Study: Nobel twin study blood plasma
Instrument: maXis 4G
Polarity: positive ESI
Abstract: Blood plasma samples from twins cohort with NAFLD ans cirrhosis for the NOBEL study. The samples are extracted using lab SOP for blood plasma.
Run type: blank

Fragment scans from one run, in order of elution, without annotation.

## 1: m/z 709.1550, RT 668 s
|M/Z|abundance|
|:-:|:-:|
|91.0587|55|
|100.0617|66|
|154.9617|63|
|155.0170|66|
|165.0817|103|
|179.9113|63|
|192.9826|58|
|193.0601|57|
|207.7843|73|
|209.0314|61|
|223.0723|81|
|225.0414|91|
|235.9423|67|
|236.0578|63|
|249.1506|93|
|249.9798|58|
|278.9996|63|
|331.3044|233|
|344.6668|70|
|351.7882|70|
|357.0684|61|
|375.1045|64|
|377.2718|208|
|467.2314|69|
|497.8132|60|
|524.4077|712|
|524.9159|296|
|525.4133|462|
|525.9117|410|
|526.9092|81|
|554.9359|57|
|625.1963|75|
|647.8802|63|
|705.4702|61|
|707.1630|508|
|709.1633|999|

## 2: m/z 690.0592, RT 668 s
|M/Z|abundance|
|:-:|:-:|
|101.0408|175|
|121.0110|271|
|137.0086|244|
|142.9924|195|
|155.0192|191|
|171.0165|454|
|172.0125|191|
|174.0048|164|
|197.0864|164|
|197.1187|206|
|209.0682|198|
|211.0931|294|
|225.0545|255|
|290.1640|168|
|299.0454|168|
|299.0663|206|
|318.9448|191|
|331.3132|614|
|332.3100|187|
|341.1969|179|
|355.0746|217|
|357.0616|164|
|366.7670|164|
|429.0840|172|
|431.0192|206|
|503.2291|164|
|522.9111|179|
|523.9118|172|
|524.4095|999|
|524.9084|732|
|525.4042|488|
|525.8979|217|
|574.2806|191|
|645.5950|191|
|676.8530|183|
|687.6671|271|

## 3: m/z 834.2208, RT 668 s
|M/Z|abundance|
|:-:|:-:|
|104.1103|173|
|123.0430|386|
|134.9616|235|
|184.0726|835|
|185.0762|298|
|186.0681|186|
|223.0639|320|
|224.0644|258|
|225.0447|697|
|227.0198|182|
|243.0846|191|
|248.9824|195|
|254.1212|271|
|266.9982|404|
|281.0476|253|
|283.1165|222|
|285.0048|537|
|297.0848|369|
|299.0649|999|
|300.0614|391|
|324.9875|231|
|355.0688|741|
|356.0735|338|
|360.0266|266|
|371.0970|821|
|372.1035|670|
|373.0956|502|
|429.0904|235|
|445.1251|750|
|446.1281|324|
|447.0986|395|
|496.7250|186|
|535.2208|186|
|653.6026|213|
|755.9944|186|
|808.0148|191|

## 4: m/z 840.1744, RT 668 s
|M/Z|abundance|
|:-:|:-:|
|81.0690|123|
|151.0387|130|
|162.9885|119|
|164.0809|126|
|175.9955|126|
|184.0727|999|
|187.1484|137|
|204.1162|133|
|213.9634|119|
|217.9411|206|
|223.0659|238|
|225.0417|137|
|279.1502|119|
|281.0514|166|
|285.0188|227|
|288.0133|231|
|303.9481|152|
|311.0970|141|
|320.3081|123|
|321.1502|152|
|323.1508|126|
|360.0278|133|
|373.0938|191|
|403.1550|137|
|431.0248|144|
|447.1202|148|
|524.4027|184|
|525.4143|137|
|576.4796|141|
|578.5312|123|
|651.3483|155|
|711.1544|188|
|837.6279|130|
|837.6744|198|
|838.6295|155|
|840.1770|747|

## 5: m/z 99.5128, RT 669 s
|M/Z|abundance|
|:-:|:-:|
|79.0019|66|
|88.0045|408|
|89.0026|99|
|97.0101|999|
|98.0065|137|

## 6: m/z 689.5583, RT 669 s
|M/Z|abundance|
|:-:|:-:|
|75.0277|161|
|113.0773|161|
|119.9980|169|
|130.9992|173|
|138.0113|238|
|153.0058|419|
|155.0193|200|
|171.0143|899|
|221.0775|154|
|226.0616|161|
|249.9865|173|
|295.1786|169|
|298.8965|161|
|300.0735|165|
|365.2370|192|
|366.7683|158|
|371.1000|211|
|375.7713|188|
|377.3024|246|
|391.3088|277|
|429.0841|254|
|431.0927|254|
|519.3715|165|
|523.4125|357|
|524.4117|841|
|524.9111|999|
|525.4153|181|
|525.9180|515|
|534.4209|188|
|545.4301|211|
|644.6096|365|
|645.5850|173|
|686.6133|219|
|686.6558|311|
|687.3597|158|
|687.6363|165|

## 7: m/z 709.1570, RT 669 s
|M/Z|abundance|
|:-:|:-:|
|104.0941|91|
|123.0430|194|
|148.0844|91|
|169.0045|86|
|184.0723|110|
|192.9826|97|
|193.1233|84|
|194.9954|88|
|211.0576|95|
|231.0160|84|
|237.0930|86|
|267.0006|166|
|295.2887|108|
|311.1366|91|
|331.3045|283|
|339.1100|147|
|344.1049|127|
|347.1726|99|
|349.2978|99|
|366.7573|108|
|369.2646|106|
|377.2821|97|
|377.7826|181|
|385.3417|86|
|390.2361|114|
|433.1011|88|
|524.4084|999|
|524.8362|97|
|524.9143|516|
|525.4146|440|
|525.9013|136|
|526.4125|114|
|526.9208|134|
|533.4160|114|
|707.1694|759|
|709.1580|613|

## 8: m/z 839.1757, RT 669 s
|M/Z|abundance|
|:-:|:-:|
|91.0588|172|
|124.9977|236|
|184.0719|999|
|185.0807|365|
|197.0793|330|
|205.0243|172|
|208.9924|176|
|223.0628|523|
|224.0724|172|
|248.9408|262|
|267.0005|197|
|267.9946|245|
|281.0598|184|
|285.1027|176|
|286.0091|407|
|300.0623|300|
|311.1483|287|
|337.1335|197|
|341.0197|197|
|356.0750|755|
|367.2318|232|
|371.1010|673|
|372.0977|527|
|373.0950|446|
|374.1000|193|
|429.0695|227|
|433.1841|189|
|445.1162|390|
|446.1270|416|
|640.3431|236|
|652.6020|613|
|749.7730|172|
|835.5943|236|
|835.6586|455|
|836.6765|296|
|837.5353|257|

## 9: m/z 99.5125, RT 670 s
|M/Z|abundance|
|:-:|:-:|
|75.9453|47|
|78.9981|163|
|79.9994|32|
|83.9959|89|
|88.0046|127|
|88.9991|44|
|96.0104|101|
|97.0096|999|
|97.9548|51|
|98.0074|158|

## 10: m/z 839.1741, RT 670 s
|M/Z|abundance|
|:-:|:-:|
|86.0349|82|
|136.0521|84|
|146.9807|93|
|149.0268|76|
|167.0581|91|
|184.0736|695|
|203.0710|78|
|223.0685|99|
|225.0450|126|
|227.0411|88|
|266.9973|126|
|283.0519|99|
|285.0086|78|
|286.0278|78|
|293.1767|112|
|299.0659|99|
|300.0599|110|
|344.0085|86|
|356.0663|78|
|357.0653|228|
|371.1085|156|
|372.0975|131|
|373.1039|249|
|446.1169|124|
|447.1171|105|
|475.2101|88|
|501.6557|97|
|519.2133|86|
|577.5141|114|
|652.5922|108|
|653.6022|158|
|808.0004|91|
|814.9694|80|
|835.6701|255|
|837.2068|78|
|839.1777|999|

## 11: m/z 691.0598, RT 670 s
|M/Z|abundance|
|:-:|:-:|
|95.0828|194|
|111.0260|270|
|172.0128|213|
|172.9606|189|
|175.0228|208|
|223.0613|270|
|227.0207|218|
|230.9438|204|
|251.0863|223|
|268.9963|298|
|301.0558|241|
|313.2891|275|
|331.2981|265|
|332.2073|194|
|332.3067|208|
|356.0676|331|
|366.7619|194|
|368.2701|232|
|372.9821|232|
|389.2376|256|
|393.3158|223|
|505.8390|194|
|523.4107|601|
|524.4111|999|
|524.9134|431|
|525.4121|549|
|525.9091|289|
|526.4101|360|
|527.8530|251|
|527.9037|213|
|532.3423|208|
|568.1862|213|
|601.3946|199|
|645.5880|601|
|687.3839|208|
|687.7715|227|

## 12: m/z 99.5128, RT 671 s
|M/Z|abundance|
|:-:|:-:|
|78.9997|121|
|86.9353|43|
|87.0026|45|
|88.0041|411|
|89.0029|48|
|96.0083|57|
|97.0102|999|
|98.0059|128|
